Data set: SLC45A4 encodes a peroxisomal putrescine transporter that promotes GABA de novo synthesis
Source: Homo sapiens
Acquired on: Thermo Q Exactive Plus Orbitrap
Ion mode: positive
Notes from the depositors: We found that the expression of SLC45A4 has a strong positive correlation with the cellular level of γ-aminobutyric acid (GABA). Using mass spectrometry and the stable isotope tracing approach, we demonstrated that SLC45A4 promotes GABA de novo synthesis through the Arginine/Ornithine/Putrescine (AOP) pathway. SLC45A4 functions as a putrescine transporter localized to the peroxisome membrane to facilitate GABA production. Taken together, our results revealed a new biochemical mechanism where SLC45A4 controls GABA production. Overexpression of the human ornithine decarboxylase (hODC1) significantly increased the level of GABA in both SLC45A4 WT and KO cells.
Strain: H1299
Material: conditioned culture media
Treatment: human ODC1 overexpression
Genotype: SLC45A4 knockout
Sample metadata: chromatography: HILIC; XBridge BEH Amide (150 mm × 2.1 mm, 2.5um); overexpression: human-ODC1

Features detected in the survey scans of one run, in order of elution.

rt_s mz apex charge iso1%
450 207.014 7.1e4 - -
450 399.178 6.3e4 - -
450 273.043 5.2e4 - -
450 123.081 5.0e4 - -
450 222.062 4.7e4 - -
450 192.138 4.6e4 - -
450 437.035 1.9e5 - -
450 459.017 1.1e5 - -
450 188.035 1.0e5 - -
450 263.017 9.0e4 - -
450 331.092 6.6e4 - -
450 268.984 6.2e4 - -
450 244.023 6.0e4 - -
450 482.405 5.1e4 - -
450 395.239 4.7e4 - -
451 132.054 1.6e5 - -
451 131.047 1.0e5 - -
451 102.075 8.1e4 - -
451 170.137 7.1e4 - -
451 393.103 6.2e4 - -
451 159.113 4.8e4 - -
451 209.173 4.6e4 - -
451 80.050 1.4e5 - -
451 172.080 8.8e4 - -
451 606.871 4.9e4 - -
451 379.032 6.6e4 - -
451 539.173 4.5e4 - -
452 505.162 5.6e4 - -
452 375.061 4.6e4 - -
452 209.129 4.5e4 - -
452 315.128 1.3e5 - -
452 252.171 7.0e4 - -
452 310.222 6.0e4 - -
452 170.056 5.9e4 - -
452 116.082 5.1e4 - -
452 205.130 2.1e5 - -
452 293.146 7.5e4 - -
452 437.291 6.4e4 - -
452 227.089 5.0e4 - -
452 198.186 4.9e4 - -
